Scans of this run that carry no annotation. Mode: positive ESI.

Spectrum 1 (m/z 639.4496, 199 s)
Ion m/z: 59.0614 184.0704 353.1850 354.1849 355.1945 356.2988 394.0920 534.3988 552.4011 579.2160 579.2695 583.2271 583.2775 583.3104 595.2775 621.4431 622.3230 637.3202
relative abundance: 258 108 86 232 49 74 52 172 1000 79 95 116 198 190 133 49 49 50

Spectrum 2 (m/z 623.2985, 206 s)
Ion m/z: 59.0628 149.0219 184.0765 233.0770 563.2195 563.2631 563.3229 606.5110 623.3025
relative abundance: 101 15 19 9 51 15 103 30 1000

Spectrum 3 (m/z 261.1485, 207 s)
Ion m/z: 88.0779 97.0006 98.9768 99.9791 116.9186 123.0928 140.0140 141.0036 141.0386 158.9949 160.0029 160.0369 200.0627 201.0141 201.0609 201.0771 219.0795
relative abundance: 85 119 1000 439 131 101 107 144 175 114 230 153 171 215 365 129 45

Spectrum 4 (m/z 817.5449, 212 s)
Ion m/z: 88.1129 177.1124 184.0712 219.1706 307.2575 309.2767 310.2696 413.2638 665.2535 757.3244 799.5057 799.5734 800.3254 806.4924 813.9187 814.3010 814.5107 814.8353
relative abundance: 453 241 760 281 181 849 197 184 356 285 353 1000 244 196 344 295 394 185

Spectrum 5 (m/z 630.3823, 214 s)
Ion m/z: 100.1139 119.0863 133.0653 397.1996 411.1823 531.2726 630.3783
relative abundance: 77 57 18 58 26 350 1000

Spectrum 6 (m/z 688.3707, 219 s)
Ion m/z: 105.0711 133.0860 149.0222 167.0334 279.1609 285.1680 391.2853 395.2138 431.2294 483.1813 503.2892 503.3077 511.2494 549.2713 551.2867 671.3370 671.4937 688.3690
relative abundance: 67 51 144 59 43 93 393 40 241 44 80 178 62 85 505 747 56 1000

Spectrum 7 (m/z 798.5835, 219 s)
Ion m/z: 149.0229 167.0338 279.1575 391.2841 798.5825
relative abundance: 205 58 87 1000 148

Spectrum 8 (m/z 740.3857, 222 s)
Ion m/z: 88.1128 214.9864 275.0068 309.2776 381.2909 382.3015 413.2649 414.2732 444.3217 560.3315 619.3361 620.3361 620.3610 680.3792 699.2333 740.3835
relative abundance: 146 8 7 14 19 9 15 17 7 16 10 10 22 114 10 1000

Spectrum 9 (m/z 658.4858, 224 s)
Ion m/z: 133.0640 177.0901 459.2581 658.4885
relative abundance: 13 237 55 1000

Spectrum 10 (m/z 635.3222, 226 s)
Ion m/z: 163.1114 219.1708 223.0511 250.1772 279.1126 335.1778 361.0938 413.2645 417.1605 467.1360 523.2000 575.3220 579.2642 594.1205 617.1702 617.4424 626.9762 635.3232
relative abundance: 11 28 14 18 18 15 21 21 13 70 142 16 195 17 10 10 11 1000

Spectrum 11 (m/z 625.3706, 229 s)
Ion m/z: 123.0449 431.3832 432.3911 455.3850 456.3898 474.3959 497.3820 498.4118 536.3856 554.4020 563.1968 565.2385 572.4086 590.4493 608.4094 608.4459 625.3668
relative abundance: 45 121 405 21 74 17 39 17 23 18 19 19 34 19 24 19 1000

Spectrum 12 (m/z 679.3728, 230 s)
Ion m/z: 126.9698 214.9860 275.0102 289.1584 351.2845 413.2566 443.3158 485.3338 503.3333 531.3466 559.3157 559.3349 619.2039 619.3057 619.3459 619.3974 662.4540 679.3707
relative abundance: 41 129 41 40 37 53 58 43 35 45 46 108 65 49 268 138 50 1000

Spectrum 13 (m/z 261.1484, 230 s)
Ion m/z: 82.9925 88.1101 98.9743 140.0015 140.9647 141.0432 157.0844 158.9980 159.0376 160.0373 177.0660 178.0525 201.0175 201.0715 201.1006 201.1266 220.0535 244.1248
relative abundance: 95 146 1000 799 185 647 65 262 196 460 276 69 74 810 368 294 308 162

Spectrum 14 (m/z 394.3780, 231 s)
Ion m/z: 59.0634 71.0874 89.0608 149.0221 150.0266 151.0262 152.0313 167.0307 168.0465 169.0380 195.1219 279.1576 281.1649 282.1688 293.1636 311.1562 377.3254 394.3820
relative abundance: 681 52 66 517 672 611 257 53 55 167 280 47 201 160 72 143 228 1000

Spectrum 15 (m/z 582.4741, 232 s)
Ion m/z: 88.1128 159.1191 184.0699 203.1011 406.3731 413.2720 504.2277
relative abundance: 1000 61 65 273 48 98 162

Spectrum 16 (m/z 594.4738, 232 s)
Ion m/z: 100.1140 184.0722 185.0708 413.2704 414.2616 473.2766 477.3797 482.3033 506.3693 534.3251 541.4473 541.4734 559.4109 559.4756 576.4277 577.2556 577.4934 594.4772
relative abundance: 129 247 197 109 338 455 211 141 109 558 187 674 152 425 540 116 361 1000

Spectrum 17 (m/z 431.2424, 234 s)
Ion m/z: 83.0814 88.1148 102.1256 103.1308 156.1387 157.1394 174.1505 297.2818 298.2808 312.3005 326.9578 327.0726 349.0596 414.3705 431.2417
relative abundance: 9 9 24 19 12 6 47 56 120 17 34 34 26 58 1000

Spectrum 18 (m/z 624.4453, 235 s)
Ion m/z: 123.0475 431.3886 455.3853 571.3990 607.4257 607.4827 624.4434
relative abundance: 95 1000 44 100 64 115 630

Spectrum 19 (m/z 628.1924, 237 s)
Ion m/z: 207.0328 223.0631 266.9988 281.0506 297.0841 341.0184 355.0705 371.1004 429.0894 445.1194 593.1523 611.1694 628.1932
relative abundance: 67 240 200 183 61 167 889 1000 132 318 84 49 824

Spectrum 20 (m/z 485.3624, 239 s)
Ion m/z: 88.1130 172.9795 197.0787 198.1074 215.0323 216.9740 258.9839 260.9889 321.0226 323.2161 324.2309 364.9968 365.0103 425.3002 425.3598 425.3864 440.3797 485.3647
relative abundance: 20 18 10 17 14 14 16 16 17 22 13 23 23 25 145 10 15 1000

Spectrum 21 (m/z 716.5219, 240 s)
Ion m/z: 133.0645 133.0861 177.0908 309.2780 391.2872 503.2833 681.4800 699.3681 707.9277 714.2643 716.5287
relative abundance: 11 13 176 10 12 33 9 9 27 8 1000

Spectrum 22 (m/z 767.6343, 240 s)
Ion m/z: 117.0907 175.1330 233.1744 291.2163 483.3523 750.6099 767.6347
relative abundance: 41 78 59 43 1000 347 681

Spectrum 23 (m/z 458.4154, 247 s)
Ion m/z: 88.1131 155.0327 173.0396 285.1686 286.1738 397.2934 398.2955 423.3573 458.4175
relative abundance: 1000 43 56 77 104 59 767 79 874

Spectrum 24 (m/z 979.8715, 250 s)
Ion m/z: 89.0597 133.0834 177.1108 307.2642 309.2792 310.2705 310.2800 327.1955 432.2761 971.1031 971.3577 973.9417 974.2640 975.3691 975.6205 975.8657 977.0072 979.8738
relative abundance: 52 74 77 55 558 49 76 66 52 69 97 120 49 231 192 213 166 1000

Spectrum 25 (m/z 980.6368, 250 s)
Ion m/z: 133.0860 177.1127 283.1729 307.2627 309.2778 310.2810 388.2586 415.2552 432.2822 459.2791 476.3036 564.3584 608.3852 696.5256 976.1157 976.3747 976.6230 980.6296
relative abundance: 70 41 33 44 305 41 55 60 36 43 39 76 35 32 51 138 138 1000

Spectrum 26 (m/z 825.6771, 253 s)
Ion m/z: 175.1321 233.1737 291.2168 541.3939 808.6514 825.6777
relative abundance: 77 62 43 1000 368 814

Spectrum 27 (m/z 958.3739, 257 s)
Ion m/z: 133.0848 177.1111 239.1457 307.2623 309.2782 310.2850 327.2030 388.2554 415.2480 459.2834 898.3676 949.6005 952.9556 953.8460 953.8705 954.1077 954.3586 958.3680
relative abundance: 114 80 52 85 652 110 86 51 114 60 52 68 50 73 96 182 236 1000

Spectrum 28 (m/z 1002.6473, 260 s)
Ion m/z: 133.0855 177.1107 309.2788 310.2805 327.1987 371.2267 388.2514 415.2584 432.2808 503.3090 520.3296 547.3348 784.5842 996.9679 998.1359 998.3943 998.6362 1002.6477
relative abundance: 66 45 297 47 39 40 31 35 37 53 37 31 32 62 43 112 124 1000

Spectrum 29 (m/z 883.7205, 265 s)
Ion m/z: 175.1319 233.1739 291.2164 599.4342 866.6920 883.7161
relative abundance: 63 68 46 1000 366 977

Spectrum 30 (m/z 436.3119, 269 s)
Ion m/z: 149.0236 167.0335 279.1610 374.2705 376.2888 391.2828
relative abundance: 551 94 86 107 1000 573

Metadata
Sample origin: Rattus norvegicus
Study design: Plasma metabolomics of rats selected for high or low response to training (HRT, LRT) or high or low intrinsic running capacity (HCR, LCR). Aged rats were trained or left untrained, and young, mature and old animals were compared.
Sample: method: RP LC-QTOF; time: 4 week of age; treatment: untrained control; material: plasma; strain: high capacity runner (HCR); sex: Male
Dataset: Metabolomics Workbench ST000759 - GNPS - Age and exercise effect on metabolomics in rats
